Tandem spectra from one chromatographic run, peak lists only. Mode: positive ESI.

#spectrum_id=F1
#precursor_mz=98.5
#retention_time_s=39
m/z|abundance
87.0|916
95.0|54
96.0|999
98.5|210

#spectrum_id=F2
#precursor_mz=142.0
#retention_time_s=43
m/z|abundance
99.9|137
114.0|218
118.0|141
123.1|111
132.0|999
137.0|201
139.0|124
142.1|137

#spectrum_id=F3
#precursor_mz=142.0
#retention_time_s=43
m/z|abundance
95.1|82
98.0|321
109.0|108
112.1|105
114.0|676
119.0|126
132.0|999
134.0|97
135.0|87
137.0|187

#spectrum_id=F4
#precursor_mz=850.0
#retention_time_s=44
m/z|abundance
245.9|105
319.9|55
544.0|30
564.0|30
676.0|71
694.0|32
696.0|35
808.0|999
809.0|200
850.0|148

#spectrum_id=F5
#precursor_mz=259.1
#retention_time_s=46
m/z|abundance
114.1|62
132.0|81
149.0|62
152.9|108
169.0|62
179.5|68
188.2|106
199.2|76
245.7|292
259.1|999

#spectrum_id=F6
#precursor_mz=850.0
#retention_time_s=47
m/z|abundance
183.0|50
212.9|52
245.9|82
246.9|76
524.0|61
544.0|55
676.0|195
808.0|999
809.0|136
850.0|160

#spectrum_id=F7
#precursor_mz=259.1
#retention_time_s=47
m/z|abundance
147.0|123
155.0|133
200.1|82
205.1|90
237.0|73
248.1|70
253.0|70
257.3|102
259.1|70
259.1|999

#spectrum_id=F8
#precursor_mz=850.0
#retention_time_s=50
m/z|abundance
245.9|115
246.9|46
411.9|59
564.0|64
656.0|58
676.0|135
694.0|48
808.0|999
809.0|123
850.1|154

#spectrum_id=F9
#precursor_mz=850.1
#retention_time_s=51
m/z|abundance
245.9|98
246.9|79
247.9|53
564.0|74
676.0|94
677.0|43
694.0|45
808.0|999
809.0|150
850.1|112

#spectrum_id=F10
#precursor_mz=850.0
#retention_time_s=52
m/z|abundance
212.9|36
243.9|34
245.9|77
246.9|33
656.0|48
676.0|100
694.0|35
808.0|999
809.0|181
850.0|88

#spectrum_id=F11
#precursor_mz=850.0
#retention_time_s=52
m/z|abundance
243.9|64
245.9|139
246.9|81
248.9|69
299.9|73
564.0|53
676.0|161
808.0|999
809.0|125
850.1|84

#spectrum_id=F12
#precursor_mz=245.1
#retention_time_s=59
m/z|abundance
135.0|110
192.0|83
201.9|100
203.0|83
206.9|70
219.2|63
223.0|156
233.9|83
245.1|50
245.1|999

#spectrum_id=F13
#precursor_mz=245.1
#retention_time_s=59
m/z|abundance
81.1|236
150.0|132
185.2|109
197.5|186
200.0|286
211.1|145
218.7|254
229.9|123
245.1|999
245.1|281

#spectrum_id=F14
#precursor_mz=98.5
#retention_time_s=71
m/z|abundance
81.0|102
87.0|308
95.0|183
95.7|51
95.8|64
96.0|999
96.4|48
96.5|165
98.5|402

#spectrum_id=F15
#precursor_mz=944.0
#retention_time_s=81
m/z|abundance
176.0|107
247.9|77
303.0|95
378.5|92
508.3|98
595.4|80
886.2|83
939.2|101
943.9|98
944.0|999

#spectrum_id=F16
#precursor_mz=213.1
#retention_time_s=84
m/z|abundance
89.0|124
89.1|206
107.1|105
133.1|222
144.0|115
149.9|119
162.0|167
195.1|410
213.1|999
213.1|108

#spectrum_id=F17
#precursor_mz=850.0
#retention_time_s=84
m/z|abundance
176.0|39
185.9|68
243.9|48
245.9|123
246.9|97
247.9|47
676.0|87
808.0|999
809.0|146
850.1|117

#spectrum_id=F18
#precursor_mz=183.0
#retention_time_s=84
m/z|abundance
98.0|261
114.0|484
116.0|128
118.9|50
125.0|50
132.0|555
142.0|248
160.0|999
170.9|50
178.0|493

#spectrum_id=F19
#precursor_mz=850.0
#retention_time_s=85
m/z|abundance
212.9|44
244.9|43
245.9|92
247.9|53
248.9|48
451.9|47
676.0|107
808.0|999
809.0|152
850.0|75

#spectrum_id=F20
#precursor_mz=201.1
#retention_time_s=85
m/z|abundance
115.0|276
129.0|268
147.0|999
149.0|163
154.0|397
159.0|326
177.0|924
201.0|255
201.1|644
201.2|159

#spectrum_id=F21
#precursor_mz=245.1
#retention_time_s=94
m/z|abundance
81.1|143
189.8|134
199.9|120
209.0|165
232.6|54
233.1|85
245.1|134
245.1|999
245.1|192

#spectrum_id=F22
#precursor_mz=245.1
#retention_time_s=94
m/z|abundance
99.1|75
177.0|75
199.0|141
227.1|107
245.1|999
245.5|98

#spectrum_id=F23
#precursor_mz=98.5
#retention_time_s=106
m/z|abundance
86.0|119
87.0|730
87.2|160
88.5|55
96.0|547
96.5|191
98.5|999

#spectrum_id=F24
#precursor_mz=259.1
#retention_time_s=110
m/z|abundance
85.1|112
100.1|115
135.0|100
211.6|159
221.0|118
230.0|120
236.0|91
256.9|88
259.1|373
259.1|999

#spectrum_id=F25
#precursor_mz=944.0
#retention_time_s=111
m/z|abundance
185.9|86
315.9|101
364.8|80
553.6|77
596.3|122
662.8|77
673.8|77
808.5|88
816.1|82
944.0|999

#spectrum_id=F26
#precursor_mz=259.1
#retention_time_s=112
m/z|abundance
85.1|64
157.1|92
181.1|68
183.1|66
187.0|58
199.1|74
223.1|80
255.0|80
259.1|999
259.2|56

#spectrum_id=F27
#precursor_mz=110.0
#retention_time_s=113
m/z|abundance
86.5|76
87.0|588
95.0|159
95.5|69
96.0|999
96.5|151
97.5|161
98.5|624
105.0|127
106.0|122

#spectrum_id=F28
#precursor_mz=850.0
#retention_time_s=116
m/z|abundance
237.0|42
243.9|73
245.9|94
247.9|47
250.9|47
319.9|41
676.0|112
808.0|999
809.0|187
850.0|251

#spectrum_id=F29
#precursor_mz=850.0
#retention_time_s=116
m/z|abundance
181.0|24
212.9|37
245.9|56
319.9|34
544.0|27
564.0|41
676.0|68
808.0|999
809.0|118
850.0|186

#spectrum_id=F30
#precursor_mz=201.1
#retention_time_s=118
m/z|abundance
115.0|235
125.0|143
129.0|265
147.0|583
154.0|217
156.0|193
159.0|488
177.0|999
178.1|268
201.1|791

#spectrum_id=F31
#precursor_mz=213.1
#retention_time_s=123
m/z|abundance
85.0|128
107.1|132
126.0|185
131.9|291
149.9|141
162.0|191
169.9|163
170.1|125
195.1|999
213.1|711

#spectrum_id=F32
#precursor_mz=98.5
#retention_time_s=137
m/z|abundance
87.0|410
88.9|81
95.0|133
95.8|139
95.8|29
96.0|999
96.3|29
96.7|58
98.5|160

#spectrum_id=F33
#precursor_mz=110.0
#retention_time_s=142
m/z|abundance
86.0|271
86.5|169
87.0|457
95.9|169
96.0|470
96.2|173
98.5|999
100.5|302
107.5|209
110.1|337

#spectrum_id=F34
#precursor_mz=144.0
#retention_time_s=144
m/z|abundance
85.0|999
103.0|371
115.9|138
116.0|230
121.0|549
122.0|388
122.0|315
139.0|164
144.0|243
144.1|434

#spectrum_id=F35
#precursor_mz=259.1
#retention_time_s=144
m/z|abundance
83.1|57
99.0|63
148.0|103
188.2|70
236.0|61
238.9|65
240.9|63
257.1|59
259.1|116
259.1|999

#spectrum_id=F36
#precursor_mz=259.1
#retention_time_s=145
m/z|abundance
87.0|56
159.1|53
175.0|54
177.2|54
187.1|64
192.0|71
202.9|71
233.9|54
240.6|56
259.1|999

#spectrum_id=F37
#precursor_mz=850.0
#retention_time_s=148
m/z|abundance
245.9|105
247.9|58
248.9|138
255.0|65
544.0|66
656.0|54
676.0|77
808.0|999
809.0|168
850.0|86

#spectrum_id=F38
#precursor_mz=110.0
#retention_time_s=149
m/z|abundance
86.0|161
87.0|999
87.0|51
96.0|563
98.5|121
104.0|128
105.0|150
110.0|135

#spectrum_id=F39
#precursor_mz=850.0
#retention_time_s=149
m/z|abundance
232.9|55
237.0|49
243.9|51
245.9|125
564.0|61
676.0|125
807.9|45
808.0|999
809.0|104
850.0|144

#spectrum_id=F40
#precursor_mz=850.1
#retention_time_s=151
m/z|abundance
245.9|129
246.9|85
299.9|50
359.9|43
584.0|42
656.0|47
676.0|105
808.0|999
809.0|154
850.1|144

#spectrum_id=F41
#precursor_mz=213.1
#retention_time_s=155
m/z|abundance
85.0|180
87.0|98
89.1|119
134.0|107
149.9|79
168.0|116
182.0|137
195.1|195
213.1|999
213.2|52

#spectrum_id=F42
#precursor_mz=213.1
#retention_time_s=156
m/z|abundance
89.1|230
113.0|97
119.1|120
149.9|145
151.1|108
168.0|97
195.1|495
196.1|228
213.1|999
213.1|168

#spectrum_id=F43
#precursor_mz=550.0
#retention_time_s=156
m/z|abundance
116.0|487
134.0|999
152.0|205
183.0|176
229.9|176
247.9|282
250.9|187
524.3|198
527.0|282
537.0|261

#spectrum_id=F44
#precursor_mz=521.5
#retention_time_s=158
m/z|abundance
125.0|176
197.3|252
247.9|201
264.7|260
327.0|193
404.5|369
451.5|374
489.7|306
498.5|311
507.5|999

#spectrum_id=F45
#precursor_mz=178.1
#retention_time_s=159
m/z|abundance
89.1|168
91.1|149
119.0|211
128.0|216
149.0|144
154.0|115
155.9|96
167.0|106
178.1|999
178.2|53

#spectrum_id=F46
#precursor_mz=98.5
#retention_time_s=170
m/z|abundance
87.0|508
88.0|187
95.0|195
96.0|552
96.5|272
98.5|999
98.6|49

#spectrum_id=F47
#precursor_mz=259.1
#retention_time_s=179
m/z|abundance
170.6|45
230.3|26
231.0|33
236.9|28
239.9|29
257.1|42
259.0|44
259.1|32
259.1|999
259.3|26

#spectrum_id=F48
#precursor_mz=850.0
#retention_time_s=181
m/z|abundance
243.9|52
245.9|142
337.9|66
564.0|63
570.1|38
676.0|83
808.0|999
809.0|127
810.0|38
850.1|116

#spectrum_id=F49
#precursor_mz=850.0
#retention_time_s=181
m/z|abundance
243.9|32
245.9|121
246.9|38
299.9|49
319.9|40
676.0|86
808.0|999
809.0|122
810.0|37
850.1|176

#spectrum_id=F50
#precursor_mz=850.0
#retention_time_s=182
m/z|abundance
235.0|33
245.9|109
246.9|41
247.9|39
359.9|39
656.0|35
676.0|106
808.0|999
809.0|176
850.0|172

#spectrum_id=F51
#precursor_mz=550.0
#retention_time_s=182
m/z|abundance
116.0|349
132.0|211
134.0|999
151.0|203
471.0|256
526.5|264
527.5|227
528.0|280
533.5|240
537.0|223

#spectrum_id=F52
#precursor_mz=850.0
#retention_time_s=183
m/z|abundance
176.0|29
183.0|28
243.9|38
245.9|60
544.0|50
676.0|128
808.0|999
809.0|238
810.0|34
850.0|223

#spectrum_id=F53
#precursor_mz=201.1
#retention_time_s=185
m/z|abundance
147.0|184
148.1|120
170.0|229
170.1|139
172.2|120
177.0|252
178.0|105
195.0|173
201.0|116
201.1|999

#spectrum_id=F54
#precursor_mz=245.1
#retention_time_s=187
m/z|abundance
149.0|117
173.0|100
183.2|163
189.0|105
191.8|226
228.2|184
245.1|999
245.1|201

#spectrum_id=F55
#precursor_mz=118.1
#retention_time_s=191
m/z|abundance
113.0|99
118.0|114
118.1|999

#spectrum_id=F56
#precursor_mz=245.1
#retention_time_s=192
m/z|abundance
83.0|86
132.1|70
147.0|81
192.0|104
202.9|70
209.1|86
226.2|83
227.2|77
240.9|70
245.1|999

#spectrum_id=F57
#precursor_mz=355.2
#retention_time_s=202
m/z|abundance
138.1|44
177.0|48
185.0|84
219.1|73
223.1|61
273.8|50
314.9|80
331.0|63
353.2|128
355.2|999

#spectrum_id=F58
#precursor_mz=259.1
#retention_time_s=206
m/z|abundance
139.1|83
193.6|56
226.9|47
230.0|61
240.2|51
240.3|189
253.0|62
259.1|999
259.2|34

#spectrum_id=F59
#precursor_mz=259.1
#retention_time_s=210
m/z|abundance
116.0|54
159.0|51
210.9|46
224.9|58
236.9|60
240.3|33
257.1|49
257.3|33
259.1|91
259.1|999

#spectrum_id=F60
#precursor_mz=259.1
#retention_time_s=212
m/z|abundance
81.0|92
101.1|49
109.1|54
150.1|59
163.1|59
171.9|59
240.3|106
241.3|56
257.2|70
259.1|999

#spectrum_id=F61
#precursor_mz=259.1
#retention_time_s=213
m/z|abundance
98.1|108
105.0|149
122.0|75
126.0|97
149.0|61
183.1|66
192.9|75
224.9|91
234.9|88
259.1|999

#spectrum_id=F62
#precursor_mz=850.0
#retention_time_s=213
m/z|abundance
245.9|169
246.9|100
315.9|64
544.0|67
564.0|73
584.0|58
676.0|97
808.0|999
809.0|130
850.0|102

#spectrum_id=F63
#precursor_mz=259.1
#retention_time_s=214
m/z|abundance
81.1|41
187.1|37
214.0|37
217.1|38
240.3|175
253.0|44
257.1|77
259.1|66
259.1|999
259.2|39

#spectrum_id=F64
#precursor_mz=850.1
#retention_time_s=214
m/z|abundance
237.0|46
243.9|50
245.9|148
246.9|107
564.0|47
676.0|106
808.0|999
809.0|173
810.0|58
850.0|116

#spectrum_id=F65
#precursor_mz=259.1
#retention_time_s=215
m/z|abundance
107.1|115
187.1|152
203.0|108
219.9|102
229.9|95
236.6|180
240.3|112
255.0|108
256.1|119
259.1|999

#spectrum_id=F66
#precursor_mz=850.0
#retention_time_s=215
m/z|abundance
185.9|57
245.9|58
246.9|100
564.0|85
676.0|83
807.9|93
808.0|999
809.0|152
810.0|73
850.1|145

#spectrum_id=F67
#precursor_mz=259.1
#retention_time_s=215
m/z|abundance
199.1|73
228.9|99
229.9|76
240.2|55
240.3|137
252.9|58
257.1|58
257.3|61
259.1|999

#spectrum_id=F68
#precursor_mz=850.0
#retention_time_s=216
m/z|abundance
245.9|92
255.0|42
319.9|78
349.0|39
432.0|86
656.0|37
676.0|60
808.0|999
809.0|198
850.0|220

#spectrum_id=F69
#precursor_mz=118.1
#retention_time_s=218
m/z|abundance
76.9|91
100.0|99
105.5|186
118.1|999

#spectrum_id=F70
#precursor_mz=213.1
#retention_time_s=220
m/z|abundance
103.0|100
144.0|123
163.9|89
177.1|75
184.1|84
195.1|50
197.2|56
213.1|999
213.2|117

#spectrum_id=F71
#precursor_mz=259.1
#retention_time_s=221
m/z|abundance
172.0|34
230.2|47
231.1|32
237.0|61
240.3|38
259.1|999

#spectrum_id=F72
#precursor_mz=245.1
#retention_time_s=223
m/z|abundance
87.0|76
109.0|76
124.1|74
183.2|104
211.0|82
221.1|104
243.3|142
244.9|104
245.1|999
245.1|74

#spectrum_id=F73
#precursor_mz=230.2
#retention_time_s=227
m/z|abundance
147.1|107
183.0|107
187.2|142
195.2|86
206.0|73
206.9|100
209.0|111
214.5|69
230.1|73
230.3|999

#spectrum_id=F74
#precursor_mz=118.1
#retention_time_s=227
m/z|abundance
94.0|125
118.1|999

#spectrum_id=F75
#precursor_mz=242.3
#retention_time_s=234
m/z|abundance
199.1|134
205.0|46
221.0|82
225.0|103
231.1|61
242.3|999

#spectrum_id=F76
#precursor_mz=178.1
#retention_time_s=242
m/z|abundance
120.1|108
167.0|122
178.1|999

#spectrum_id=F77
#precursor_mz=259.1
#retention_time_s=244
m/z|abundance
118.0|77
161.0|92
189.0|101
205.0|89
212.0|141
212.9|92
240.2|80
253.9|101
259.1|144
259.1|999

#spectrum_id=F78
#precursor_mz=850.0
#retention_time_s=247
m/z|abundance
227.9|51
243.9|54
245.9|231
246.9|73
247.9|49
359.9|47
676.0|147
808.0|999
809.0|159
850.0|119

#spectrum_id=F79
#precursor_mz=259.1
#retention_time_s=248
m/z|abundance
111.1|72
134.0|77
147.0|77
149.1|85
185.1|59
208.9|77
259.1|999
259.2|56

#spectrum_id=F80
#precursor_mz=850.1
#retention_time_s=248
m/z|abundance
228.9|53
245.9|144
246.9|161
299.9|55
544.0|56
564.0|49
676.0|100
808.0|999
809.0|127
850.0|115

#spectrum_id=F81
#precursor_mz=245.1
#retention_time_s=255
m/z|abundance
86.1|91
117.0|101
134.0|142
134.1|125
162.9|91
174.9|162
180.0|98
226.2|142
243.3|152
245.1|999

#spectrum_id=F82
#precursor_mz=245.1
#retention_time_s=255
m/z|abundance
143.1|165
187.6|54
202.2|128
243.3|145
244.9|202
245.1|219
245.1|999
245.1|87

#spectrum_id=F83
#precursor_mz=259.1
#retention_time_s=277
m/z|abundance
97.0|53
125.1|34
127.1|55
225.0|49
234.9|27
240.2|36
240.3|44
259.1|999
259.2|36
259.3|58

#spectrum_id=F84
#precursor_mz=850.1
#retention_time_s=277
m/z|abundance
245.9|100
299.9|54
319.9|66
431.9|76
523.9|44
676.0|99
808.0|999
809.0|108
810.0|49
850.1|110

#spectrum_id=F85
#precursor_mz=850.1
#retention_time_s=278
m/z|abundance
176.0|42
227.9|42
245.9|107
246.9|56
319.9|53
564.0|54
676.0|84
808.0|999
809.0|213
850.1|99

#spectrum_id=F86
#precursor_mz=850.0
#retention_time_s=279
m/z|abundance
243.9|51
245.9|61
246.9|71
544.0|81
656.0|73
676.0|121
694.0|71
808.0|999
809.0|247
850.0|178

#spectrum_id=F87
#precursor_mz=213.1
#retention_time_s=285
m/z|abundance
85.1|98
147.0|109
151.1|150
195.1|263
197.2|56
213.1|999
213.1|90

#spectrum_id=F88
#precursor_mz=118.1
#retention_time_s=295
m/z|abundance
76.9|98
90.0|109
112.0|81
118.1|999
118.1|42

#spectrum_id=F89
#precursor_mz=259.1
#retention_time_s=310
m/z|abundance
134.1|37
191.0|25
213.1|39
259.1|125
259.1|999
259.2|33

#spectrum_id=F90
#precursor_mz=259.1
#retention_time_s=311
m/z|abundance
91.0|114
143.9|79
207.6|89
212.0|70
257.3|65
259.1|999

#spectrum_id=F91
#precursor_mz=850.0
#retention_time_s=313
m/z|abundance
243.9|43
245.9|109
246.9|32
299.9|40
411.9|37
564.0|75
676.0|112
808.0|999
809.0|229
850.0|126

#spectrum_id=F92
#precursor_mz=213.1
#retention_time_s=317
m/z|abundance
121.1|122
139.3|218
143.1|135
213.1|999
213.1|167

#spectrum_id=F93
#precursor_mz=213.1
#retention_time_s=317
m/z|abundance
99.1|102
111.1|76
177.1|124
195.1|349
213.1|999
213.1|102
213.3|44
213.4|105

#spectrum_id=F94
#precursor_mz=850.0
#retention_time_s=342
m/z|abundance
155.0|65
212.9|55
245.9|196
246.9|130
656.0|84
676.0|97
694.0|55
808.0|999
809.0|157
850.0|128

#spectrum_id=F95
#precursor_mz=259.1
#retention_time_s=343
m/z|abundance
87.0|51
126.1|53
196.0|43
213.1|91
226.9|38
259.1|999

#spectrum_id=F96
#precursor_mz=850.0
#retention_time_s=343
m/z|abundance
245.9|162
266.9|81
359.9|60
472.0|57
544.0|73
564.0|74
676.0|131
808.0|999
809.0|157
850.1|82

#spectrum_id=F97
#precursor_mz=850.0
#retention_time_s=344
m/z|abundance
176.0|50
245.9|124
246.9|69
248.9|46
452.0|44
676.0|65
808.0|999
809.0|157
846.1|68
850.1|114

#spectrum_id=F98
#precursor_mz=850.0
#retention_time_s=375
m/z|abundance
245.9|126
246.9|47
266.9|47
431.9|41
452.0|42
544.0|65
676.0|118
808.0|999
809.0|173
850.0|125

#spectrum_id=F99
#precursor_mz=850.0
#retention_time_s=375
m/z|abundance
212.9|39
227.9|37
243.9|60
245.9|133
319.9|55
656.0|36
676.0|100
808.0|999
809.0|171
850.0|151

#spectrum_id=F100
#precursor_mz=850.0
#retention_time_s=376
m/z|abundance
243.9|30
245.9|105
246.9|48
299.9|34
564.0|41
676.0|77
808.0|999
809.0|152
846.6|32
850.0|135

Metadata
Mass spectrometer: maXis
This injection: method: RP C18 LC-MS/MS positive, maXis qTOF; run type: blank
Title: AMG 500 antibiotics 09222016
